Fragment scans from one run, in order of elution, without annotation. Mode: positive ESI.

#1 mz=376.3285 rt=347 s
260.2562;100,
261.2592;83,
144.1128;67,
374.3506;57,
376.3332;50,
155.0565;40,
300.2923;40,
156.0719;33,
213.1853;32,
344.3013;32,
327.0155;30,
100.0443;29,
105.0957;29,
119.1087;29,
301.2652;29,
315.3158;29,
143.1047;28,
187.1147;28,
232.2161;28,
295.9258;28,
318.2615;28,
119.0469;27,
212.1346;27,
203.1660;27,
254.2120;27,
335.2965;27,
300.2578;26,
302.2838;26

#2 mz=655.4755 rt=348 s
437.2904;100,
133.1284;46,
237.2776;34,
281.1721;29,
319.3438;27,
275.2192;26,
438.2963;24,
110.0919;24,
163.0944;24,
195.1635;24,
333.3121;24,
157.1317;23,
423.1350;23,
145.0826;23,
143.1144;22,
331.3022;22,
652.0181;22,
374.2221;22,
383.2359;22,
363.2718;22,
133.1129;21,
173.1666;21,
494.1680;21,
199.0112;21,
97.0489;20,
109.0542;20,
564.4645;20,
187.1964;20

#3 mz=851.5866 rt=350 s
437.2901;100,
310.1555;17,
438.2916;15,
677.3884;13,
439.2933;12,
438.3741;11,
424.3479;11,
533.3810;11,
258.9787;10,
556.3646;10,
518.3959;10,
526.2886;10,
619.5139;10,
281.1917;9,
327.2315;9,
438.3366;9,
735.5023;9,
440.3023;8,
612.4600;8,
343.2587;8,
436.3054;8,
534.3928;8,
650.1948;8,
651.3322;8,
349.0617;8,
358.3227;8,
281.1650;7,
307.2668;7

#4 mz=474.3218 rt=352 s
356.2250;100,
356.7283;58,
231.2211;50,
275.1803;48,
358.2405;45,
357.2311;33,
472.3663;32,
357.7396;24,
358.7311;20,
472.3264;17,
356.2774;15,
232.2221;14,
365.2396;14,
362.2823;13,
378.7563;13,
195.1440;12,
471.3755;12,
454.3684;12,
277.2005;12,
212.2708;12,
368.2164;12,
239.1546;11,
78.9180;11,
202.0328;11,
283.2817;11,
365.7434;11,
428.3592;11,
208.1843;10

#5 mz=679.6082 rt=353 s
679.6147;100,
437.2905;61,
438.2946;24,
262.2734;22,
243.2645;21,
109.1249;21,
261.2764;19,
335.3225;17,
173.1666;16,
277.2007;16,
353.3417;16,
164.1000;13,
177.1735;13,
422.1857;13,
676.4973;13,
630.9811;13,
358.2436;13,
121.1243;12,
133.1313;12,
215.2187;12,
278.7438;12,
321.2531;12,
451.9174;12,
281.2018;11,
295.0362;11,
507.3431;11,
259.2589;11,
287.2790;11

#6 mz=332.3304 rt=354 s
332.3318;100,
260.2571;81,
261.2605;22,
136.1022;16,
123.0939;14,
205.1854;14,
147.0672;13,
265.1978;10,
137.1105;10,
158.9622;9,
107.1112;9,
128.0883;9,
296.0491;9,
150.1189;9,
162.1277;9,
267.1982;9,
100.1081;8,
300.3139;8,
303.2051;8,
125.0741;8,
185.0538;8,
206.2045;8,
217.1767;8,
137.1644;8,
169.0868;8,
207.2119;8,
218.1751;8,
262.2627;8

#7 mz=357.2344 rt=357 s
357.2300;100,
276.1903;84,
156.0693;67,
293.1159;65,
311.1311;59,
204.1509;47,
276.6939;47,
195.1433;46,
228.1048;42,
119.1099;40,
177.0887;39,
315.2320;37,
131.0288;36,
219.0610;36,
321.1212;35,
278.1925;35,
183.0825;32,
201.0522;32,
158.0501;32,
186.1345;31,
191.1771;31,
268.1559;31,
227.0185;30,
196.1463;30,
141.0094;27,
197.1382;26,
213.0894;26,
111.1029;25

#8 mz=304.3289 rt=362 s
234.2341;100,
304.3275;47,
136.1084;21,
235.2379;16,
248.2493;14,
137.1127;13,
121.1321;12,
150.1207;12,
78.0751;11,
123.0919;11,
213.1388;11,
119.0947;11,
177.0887;10,
227.2134;10,
129.0962;10,
139.0497;10,
114.9926;10,
219.1405;10,
99.1108;10,
198.7867;10,
295.0772;10,
192.1842;9,
196.0459;9,
130.1124;9,
145.0945;9,
166.1180;9,
104.9795;9,
126.0778;9

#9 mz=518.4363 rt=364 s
184.1114;100,
104.1293;22,
281.1761;18,
427.3752;13,
166.1026;12,
518.4313;11,
245.2103;9,
185.1134;8,
386.7939;8,
516.4249;8,
279.1993;8,
328.9151;8,
499.4342;8,
145.1113;7,
211.1442;7,
326.2061;7,
159.1103;7,
183.7915;7,
185.0430;7,
235.2186;7,
247.1028;7,
412.2170;7,
106.0713;7,
243.2692;7,
258.1595;7,
181.0628;6,
249.0685;6,
262.2820;6

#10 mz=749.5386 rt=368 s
749.5450;100,
437.2888;43,
516.2635;17,
453.2812;14,
333.2831;14,
420.7432;14,
460.9794;12,
707.0962;12,
145.0130;12,
533.3764;11,
544.2525;11,
533.3304;11,
424.4053;11,
533.9144;11,
587.0255;11,
223.1454;10,
640.8593;10,
279.1494;10,
334.3159;10,
621.9439;10,
296.1073;10,
439.2915;10,
540.4283;9,
337.3187;9,
632.5721;9,
253.2197;9,
438.2928;9,
512.4806;9

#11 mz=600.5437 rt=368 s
583.5244;100,
358.2427;69,
349.2701;50,
545.4280;48,
582.5275;45,
367.9378;42,
377.3785;40,
527.2662;38,
451.3463;36,
502.3788;36,
293.1247;35,
302.2804;35,
333.2395;35,
280.1680;33,
311.1695;32,
104.1246;31,
237.0787;31,
267.2015;31,
130.1011;31,
279.1661;31,
353.3066;31,
377.3437;31,
526.7956;31,
374.1837;30,
383.1891;30,
391.3719;30,
247.2186;29,
319.1873;29

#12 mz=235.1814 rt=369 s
129.0966;100,
105.0892;86,
227.1164;54,
110.1253;53,
198.9579;53,
155.1135;51,
106.0939;49,
139.0404;49,
143.1185;49,
209.2051;49,
106.9940;48,
156.1018;47,
96.9176;46,
131.1139;46,
133.1290;46,
218.1428;45,
219.1347;45,
231.1306;45,
221.1458;44,
95.0650;43,
175.0234;43,
197.0338;43,
148.0804;42,
131.0404;41,
152.0965;40,
155.0689;40,
152.9963;38,
117.0982;37

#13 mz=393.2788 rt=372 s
376.2773;100,
391.3380;93,
194.1379;81,
209.1274;66,
219.1818;65,
277.2074;64,
259.1869;61,
263.1822;61,
277.7014;61,
383.7777;61,
211.1500;60,
293.1172;60,
119.1099;59,
247.1904;59,
274.0680;58,
195.1496;56,
359.2615;56,
317.2063;55,
334.2504;55,
293.1452;54,
334.2868;54,
275.1102;53,
275.1770;53,
315.2224;53,
234.1301;52,
283.2851;52,
293.1792;52,
182.9802;51

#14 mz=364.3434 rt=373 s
105.0924;100,
364.3449;64,
362.3126;23,
63.0737;23,
122.0430;20,
215.1408;20,
184.1587;19,
144.1260;19,
172.1466;19,
133.0922;19,
157.1305;18,
260.1620;18,
321.3167;18,
121.1168;17,
129.0970;17,
242.0817;17,
302.2700;17,
175.1894;17,
183.0529;17,
117.0939;17,
131.0290;17,
137.1154;17,
234.9806;17,
137.1574;16,
209.8649;16,
144.1126;16,
155.1210;16,
123.1096;16

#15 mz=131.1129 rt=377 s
115.0781;100,
105.0942;23,
128.0870;21,
117.0895;19,
116.0842;19,
129.0927;7

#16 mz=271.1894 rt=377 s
115.0815;100,
117.0939;79,
209.1677;64,
256.2090;64,
222.1356;63,
176.9272;60,
201.1172;60,
196.0543;58,
205.1341;58,
171.1077;57,
109.1208;56,
127.0833;56,
205.0942;55,
116.0859;51,
137.1364;51,
147.0968;51,
233.8956;50,
105.0529;49,
161.1707;49,
228.0904;49,
162.0893;48,
169.1538;48,
188.1153;48,
200.9760;48,
98.9939;45,
159.1229;45,
209.1475;45,
231.2002;45

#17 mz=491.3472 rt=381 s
257.1699;100,
123.1427;35,
311.3294;30,
271.1858;28,
111.1064;25,
237.2724;23,
104.1287;22,
258.1689;22,
259.1815;17,
312.3257;16,
219.2573;15,
238.2751;15,
405.3515;15,
219.0581;14,
273.1385;14,
279.1761;13,
90.8623;13,
142.1713;13,
489.4547;13,
178.1127;13,
260.2109;12,
414.4346;12,
117.0939;12,
441.1165;12,
177.0861;12,
241.1214;12,
107.0761;12,
108.9358;12

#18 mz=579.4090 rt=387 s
353.3418;100,
341.1196;31,
354.3463;30,
283.0755;22,
330.2775;21,
249.0560;19,
281.1732;19,
577.5153;18,
59.0841;16,
576.5234;16,
149.0559;15,
327.7250;15,
335.1936;15,
370.2667;15,
319.2691;15,
175.1683;14,
339.2655;14,
333.3341;13,
312.1991;13,
277.2040;13,
303.7114;13,
355.3537;13,
149.0749;12,
252.2609;12,
127.1080;12,
390.9664;12,
445.1768;12,
155.0516;12

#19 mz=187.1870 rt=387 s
103.0752;100,
131.1108;89,
91.0692;46,
105.0917;46,
115.0785;46,
127.0788;46,
127.0205;45,
128.0911;44,
97.9845;43,
117.0940;43,
143.1148;43,
175.0155;38,
74.0463;35,
120.9810;35,
133.0073;35,
173.1431;33,
142.0513;32,
155.1235;30,
117.9257;5

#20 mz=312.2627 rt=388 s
109.1249;100,
116.0730;87,
129.0927;82,
144.1275;55,
206.1331;54,
154.0964;53,
131.0290;52,
169.0555;52,
160.1062;48,
174.1345;48,
97.0823;47,
145.1318;47,
138.0945;46,
182.1395;46,
149.0703;45,
153.0185;45,
211.1730;45,
228.1565;45,
60.0196;44,
115.0908;44,
136.9617;44,
183.1391;44,
188.1053;43,
209.1706;43,
95.1057;42,
117.0788;42,
276.1611;42,
132.1136;41

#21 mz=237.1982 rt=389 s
119.1099;100,
138.9958;62,
91.0692;50,
118.1105;50,
216.9919;50,
157.1196;44,
189.0638;42,
128.0861;40,
196.1686;40,
92.0749;39,
195.1607;39,
115.9894;38,
214.1134;38,
176.9749;37,
177.0066;37,
184.1020;37,
175.0814;36,
161.1249;34,
163.0588;34,
105.0896;33,
130.9129;32,
221.1518;32,
137.1271;30,
210.1447;30,
216.9714;30,
109.1208;29,
139.0920;29,
199.1264;28

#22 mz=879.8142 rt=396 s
440.4105;100,
441.4109;30,
397.3558;29,
422.3929;25,
462.3861;11,
595.3773;11,
423.3951;8,
451.7905;6,
389.3623;6,
320.3299;5,
235.2003;5,
397.4040;5,
470.3689;5,
323.7017;5,
484.3902;5,
299.3647;5,
439.2248;5,
515.4273;5,
259.1934;5,
386.2970;5,
419.3644;4,
432.3398;4,
279.2193;4,
485.4108;4,
442.4199;4,
478.3716;4,
513.4679;4,
575.4142;4

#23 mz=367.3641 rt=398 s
149.1627;100,
161.1662;97,
135.0807;79,
179.1786;70,
121.1286;66,
153.1580;64,
275.1556;61,
123.1060;60,
117.1011;59,
105.0905;54,
349.3510;51,
365.3385;49,
103.0772;47,
162.0032;47,
181.1566;46,
124.1098;45,
111.1239;44,
119.1099;42,
188.9872;42,
215.1107;42,
151.1818;41,
167.1760;41,
177.0729;41,
293.3156;41,
127.1058;40,
131.1105;40,
135.1438;40,
251.2535;40

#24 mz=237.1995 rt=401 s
136.9575;100,
105.0912;73,
154.9797;65,
114.9950;39,
134.1345;39,
108.8860;39,
118.9584;39,
172.9860;39,
106.0949;37,
119.1105;37,
100.9803;36,
117.0979;35,
143.1185;35,
91.0711;34,
191.2101;34,
93.0881;33,
107.1153;32,
109.0854;32,
119.0295;32,
152.9988;32,
116.0902;31,
131.1111;31,
121.0883;31,
148.1773;31,
118.9544;29,
133.1313;28,
118.9459;27,
141.0874;26

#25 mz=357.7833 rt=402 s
133.1300;100,
289.2155;63,
91.0742;61,
105.0929;60,
311.7105;60,
209.0209;57,
341.2519;57,
149.1286;56,
222.2098;56,
269.7160;56,
223.0711;52,
279.7184;52,
296.2752;52,
143.1185;50,
273.1922;49,
243.1482;48,
203.2200;46,
231.2215;46,
238.1768;46,
282.2776;46,
119.1099;45,
208.1700;45,
279.1794;44,
319.2087;44,
104.0841;43,
215.1341;43,
242.8721;43,
287.7617;43

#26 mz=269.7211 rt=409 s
184.1124;100,
104.1298;75,
139.0639;53,
136.9663;50,
142.1086;47,
260.7148;47,
177.0040;45,
225.0942;45,
146.1442;44,
195.0384;44,
151.1823;42,
206.0845;42,
208.2102;42,
99.0050;41,
113.0133;41,
129.0950;39,
149.1612;39,
170.0559;39,
266.2783;39,
119.0816;38,
171.8986;38,
185.1080;38,
189.1322;38,
118.9383;36,
135.0952;36,
189.1596;36,
162.9826;36,
181.0012;36

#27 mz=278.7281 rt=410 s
269.7227;100,
104.1283;99,
260.7106;97,
192.9961;71,
184.1108;65,
272.1121;52,
258.1146;49,
136.9617;46,
261.2290;42,
198.1765;40,
229.0293;36,
154.9698;35,
169.1280;35,
147.1494;34,
150.0611;34,
155.1185;34,
119.1155;32,
225.1062;32,
273.0606;32,
178.1259;32,
195.9652;32,
147.9908;31,
216.9890;31,
171.1479;30,
214.2212;30,
219.2202;30,
226.0658;30,
203.1150;29

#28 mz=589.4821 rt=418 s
343.2997;100,
271.1900;35,
325.2857;35,
344.3021;27,
145.1298;24,
272.1953;23,
155.1161;22,
159.1500;21,
197.1763;17,
273.2020;17,
389.3019;16,
217.2002;16,
297.2490;16,
105.0896;15,
193.1430;15,
174.1725;14,
571.4681;13,
233.1829;13,
341.2886;13,
301.1991;13,
297.2113;12,
167.1468;12,
187.1541;12,
358.2625;12,
205.1683;12,
223.2025;11,
587.4548;11,
261.2125;11

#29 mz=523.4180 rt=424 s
273.2050;100,
274.2078;22,
275.2151;7,
341.3778;7,
271.1877;7,
521.4623;4,
184.1170;3,
272.1936;3

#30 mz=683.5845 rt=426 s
683.5836;100,
333.2113;46,
413.3505;31,
289.1782;24,
435.1504;23,
680.6017;22,
331.2550;21,
311.2267;20,
104.1247;20,
156.9909;20,
184.1101;20,
432.3374;19,
538.3620;19,
267.9276;18,
379.2679;18,
395.3287;18,
277.2339;18,
285.2080;18,
392.9486;18,
335.2264;17,
359.2465;17,
393.8567;17,
404.1822;17,
436.3553;17,
223.2495;17,
305.2466;17,
403.3583;17,
498.7628;17

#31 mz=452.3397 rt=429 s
327.1991;100,
345.2187;45,
450.4238;26,
328.1998;24,
452.3421;23,
449.3839;22,
291.2772;19,
280.7114;15,
329.7641;15,
205.1769;15,
145.1385;14,
383.3685;14,
290.2047;14,
201.1115;14,
337.2740;14,
171.1609;13,
186.1847;13,
153.0998;13,
309.2064;13,
156.1276;12,
167.1201;12,
169.1369;12,
289.2087;12,
128.0906;12,
141.0996;12,
145.0131;12,
179.1395;12,
374.3710;12

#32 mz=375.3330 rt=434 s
375.3305;100,
117.0939;31,
143.1154;25,
154.0223;18,
169.1386;18,
218.0752;17,
109.0875;17,
115.0806;17,
185.1758;17,
192.1250;17,
201.0692;16,
242.9838;15,
348.2479;15,
99.0769;15,
107.9926;15,
229.1348;15,
125.1298;15,
219.1701;15,
237.0937;15,
261.8374;15,
258.2009;14,
281.1084;14,
250.9506;14,
254.1391;14,
316.2993;14,
333.2250;14,
205.1427;14,
109.1208;13

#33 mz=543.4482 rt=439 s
293.2349;100,
294.2380;36,
273.2066;16,
181.0829;10,
168.1115;9,
285.2148;9,
291.2880;8,
540.4886;8,
295.2408;8,
186.9052;8,
228.1205;7,
380.2531;7,
249.1911;6,
290.1844;6,
311.9846;6,
371.3246;6,
233.1642;6,
297.3005;6,
274.7308;6,
207.1861;5,
396.0640;5,
133.0900;5,
296.2238;5,
299.2228;5,
407.7274;5,
295.2107;5,
333.3813;5,
478.3848;5

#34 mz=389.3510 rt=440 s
276.1765;100,
176.1391;97,
389.3473;83,
183.0421;55,
105.0937;54,
201.9904;54,
222.1742;52,
247.2061;51,
281.1151;50,
229.7649;46,
325.2039;46,
371.2287;46,
93.0938;45,
171.0724;45,
199.1208;45,
305.3196;45,
109.1208;43,
131.0646;43,
131.1135;43,
191.1633;43,
315.1710;43,
161.0748;42,
173.0279;42,
181.1459;42,
227.1295;42,
97.0548;41,
142.1059;40,
178.1100;40

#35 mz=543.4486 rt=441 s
293.2389;100,
291.2914;85,
292.7466;67,
273.2082;56,
295.2522;55,
297.3062;45,
274.7316;42,
417.8698;42,
264.7377;40,
294.2357;37,
289.1748;36,
290.1838;36,
500.5956;36,
219.0783;35,
144.0965;32,
156.0918;32,
294.3529;32,
400.3418;31,
349.3520;30,
170.1390;29,
178.1711;29,
436.3512;29,
308.2306;29,
399.8350;29,
134.1368;28,
198.1194;28,
293.1554;28,
361.2299;28

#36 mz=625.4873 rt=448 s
349.2543;100,
299.2267;38,
350.2558;33,
300.2334;6,
299.3254;4,
351.2630;4,
297.3074;4,
349.0507;3,
274.7473;3

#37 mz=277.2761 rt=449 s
109.1291;100,
185.1744;84,
145.1333;79,
183.1499;77,
131.1130;72,
149.0556;67,
91.0755;59,
103.0745;59,
118.1019;56,
130.9220;54,
168.1328;52,
157.0058;49,
99.0732;48,
134.0976;48,
171.0750;48,
93.1207;47,
121.1262;47,
147.1095;46,
160.1238;46,
211.1472;45,
235.0032;45,
107.1050;44,
119.1124;44,
191.1303;44,
117.0939;43,
224.1724;43,
248.1427;43,
111.0715;42

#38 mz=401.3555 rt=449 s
287.2184;100,
399.3970;87,
150.1684;56,
176.0863;53,
222.9581;50,
162.1299;49,
119.1089;45,
381.2630;45,
225.2014;43,
239.2748;42,
131.1134;41,
197.0813;41,
215.0786;41,
325.1896;41,
125.1209;40,
196.0962;40,
254.0851;40,
255.1587;40,
289.2426;40,
158.0376;39,
189.0584;39,
196.1380;39,
154.0643;38,
159.0376;38,
203.1547;38,
135.1448;37,
169.1383;37,
297.3554;37

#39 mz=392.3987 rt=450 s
390.3861;100,
390.3406;85,
191.1276;57,
262.2398;56,
156.1316;55,
303.3750;54,
209.0830;53,
331.3311;52,
117.0917;48,
149.0556;48,
192.9951;46,
244.1176;45,
162.9775;44,
164.2072;44,
277.2001;43,
348.2590;43,
178.1632;41,
353.2730;41,
153.0924;40,
276.2489;40,
161.0495;39,
175.1446;39,
104.9897;38,
125.0919;38,
148.0998;38,
221.1784;38,
137.0992;37,
187.1910;37

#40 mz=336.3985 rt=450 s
116.0737;100,
119.1107;90,
154.1017;83,
123.1184;80,
182.1331;76,
146.1282;73,
95.1077;60,
139.0850;59,
156.1590;56,
219.1465;56,
292.2326;56,
137.1644;55,
217.2413;55,
123.1405;54,
167.7923;54,
171.1583;54,
184.1128;52,
67.0876;51,
83.9741;51,
224.1724;51,
132.0335;49,
91.0692;48,
153.1022;48,
187.1306;48,
177.2000;47,
208.0666;47,
109.1239;46,
130.0920;46

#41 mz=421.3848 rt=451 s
419.3703;100,
403.3741;86,
141.0047;44,
90.9971;30,
325.9905;30,
191.0423;29,
290.2319;28,
419.2829;28,
138.9512;27,
158.9924;27,
324.0312;27,
120.9854;25,
176.1761;25,
274.7374;25,
286.1938;25,
330.2667;25,
139.1343;24,
258.9211;24,
309.1897;24,
333.2692;24,
347.2680;24,
237.1612;24,
272.2258;24,
385.4173;24,
235.1454;23,
50.0423;23,
147.0673;23,
346.9528;23

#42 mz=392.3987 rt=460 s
262.2348;100,
207.2291;62,
109.0730;61,
108.0733;58,
130.0988;57,
139.1155;55,
97.0960;54,
267.2193;53,
318.2563;51,
99.0692;49,
133.0165;49,
194.1194;49,
345.2420;49,
184.1101;48,
347.2939;48,
180.1800;47,
136.1081;46,
150.0684;46,
151.1285;46,
248.2023;46,
309.2484;46,
138.0868;45,
202.2168;45,
215.9757;45,
319.2798;45,
345.3085;45,
390.3293;45,
162.8937;44

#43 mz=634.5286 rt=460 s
325.2489;100,
326.2489;33,
331.2981;23,
327.2563;13,
333.2773;12,
332.2651;12,
336.3060;11,
332.3438;10,
304.6974;10,
348.2739;10,
131.1156;10,
139.1460;10,
257.8237;10,
423.0615;9,
173.1274;9,
461.3771;9,
102.8753;9,
288.2144;9,
263.1176;8,
533.3627;8,
172.1362;8,
176.0837;8,
449.2430;8,
163.1478;8,
167.2127;8,
174.1346;8,
251.1840;8,
285.1946;8

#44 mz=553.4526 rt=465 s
325.2452;100,
249.1676;87,
251.1793;79,
551.4745;64,
121.1343;59,
129.1086;55,
193.1306;50,
174.1766;50,
270.9793;50,
325.2596;50,
121.0919;49,
265.2270;49,
315.2311;48,
239.2348;47,
301.2052;47,
119.1099;46,
181.1619;46,
253.1635;46,
302.2390;46,
267.1755;45,
261.2162;44,
355.3922;43,
208.1700;42,
300.2214;42,
327.2820;42,
331.3383;42,
414.3131;42,
149.1286;41

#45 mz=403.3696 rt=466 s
335.2602;100,
149.0533;48,
333.3595;48,
256.1708;46,
212.1955;45,
247.1279;44,
199.2023;42,
363.0746;42,
137.1225;41,
191.1303;40,
225.1988;40,
319.2549;40,
401.3221;40,
100.1320;39,
207.0687;39,
233.1287;39,
301.1983;39,
189.1104;38,
191.1496;38,
195.0884;38,
331.2747;38,
401.3998;38,
153.0899;37,
313.3221;37,
131.1156;36,
159.1556;36,
237.0937;36,
279.1129;36

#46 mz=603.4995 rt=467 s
325.2491;100,
326.2499;32,
301.2431;22,
302.2437;10,
323.2689;8,
325.2919;8,
299.2277;6,
301.2016;6,
472.8285;5,
225.2227;5,
233.1808;5,
248.2149;5,
179.1822;4,
394.3269;4,
381.3018;4,
601.6136;4,
97.1235;4,
403.3263;4,
325.3283;4,
141.1017;4,
337.2539;4,
474.9560;4,
249.2131;4,
249.2351;4,
259.9984;4,
302.1094;4,
317.7452;4,
343.2662;4

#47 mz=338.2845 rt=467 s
224.1762;100,
336.3248;34,
109.1253;18,
225.1825;17,
157.1181;16,
119.1142;15,
235.2065;15,
144.1037;13,
194.1367;13,
195.1370;13,
197.1282;13,
211.1096;13,
210.1794;12,
123.0411;12,
150.9915;12,
205.0657;12,
128.0889;12,
136.0686;12,
150.1304;11,
175.1868;11,
115.0801;11,
132.9912;11,
154.1055;11,
165.1395;11,
179.1795;11,
220.1524;11,
97.0901;11,
154.1236;11

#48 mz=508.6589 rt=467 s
508.6593;100,
104.1279;69,
205.1730;56,
505.4432;53,
207.2033;40,
349.1697;39,
303.2641;38,
347.2531;35,
394.1490;35,
345.2753;35,
427.2601;35,
506.4652;33,
295.2849;33,
323.2633;33,
422.4108;33,
171.0672;31,
351.3751;31,
213.0721;30,
233.1444;30,
319.6570;30,
321.1391;29,
201.1765;28,
150.9744;28,
206.1303;28,
363.1694;28,
236.1937;27,
248.2086;27,
249.2005;27

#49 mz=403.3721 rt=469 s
401.3612;100,
335.2584;77,
335.2848;67,
317.2856;65,
293.2338;60,
101.0843;56,
105.0937;56,
226.1137;56,
319.2514;56,
132.1158;52,
194.1305;49,
273.2350;45,
317.2433;45,
318.2558;45,
331.3383;44,
336.2542;44,
343.2662;44,
185.0431;43,
239.2224;43,
251.1052;43,
281.2052;43,
317.2132;43,
401.2384;43,
244.2576;42,
386.2892;42,
99.0811;41,
279.1794;41,
331.2985;41

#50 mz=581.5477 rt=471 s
325.2497;100,
279.1808;60,
277.2429;53,
281.2285;46,
491.4948;42,
133.0188;41,
277.1672;39,
279.2159;37,
221.2406;35,
115.0801;34,
239.2378;34,
336.7953;32,
442.2796;31,
286.2308;30,
164.9597;29,
208.1844;29,
237.2304;29,
144.1204;29,
171.1453;29,
198.0409;29,
209.1821;29,
276.2207;29,
356.2911;29,
341.2210;28,
157.1381;28,
192.1747;28,
269.2292;28,
279.3025;28

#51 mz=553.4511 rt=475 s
301.2399;100,
551.3841;58,
119.1099;57,
551.4843;51,
407.2895;46,
149.1286;43,
399.3746;42,
551.5313;41,
159.0275;40,
299.2538;40,
171.1505;39,
300.2364;39,
308.2971;39,
414.8400;39,
241.1319;38,
533.4547;38,
362.9457;37,
182.1492;36,
249.2477;36,
393.2960;36,
275.2688;35,
363.2946;35,
237.2158;34,
268.2046;34,
314.2776;34,
415.2942;34,
310.3485;34,
391.1043;34

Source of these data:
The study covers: Acropora, Porites
MS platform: maXis
Preparation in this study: Tissue discs extracted in 70% methanol/30% water; Bruker maXis qTOF, water-acetonitrile gradient with 0.1% formic acid, 0.5 ml/min, positive mode data-dependent MS/MS.
Sample: extract: 70% methanol; method: maXis qTOF positive mode; setting: Vostok island; transect sample: D; material: coral or algae tissue disc
Title: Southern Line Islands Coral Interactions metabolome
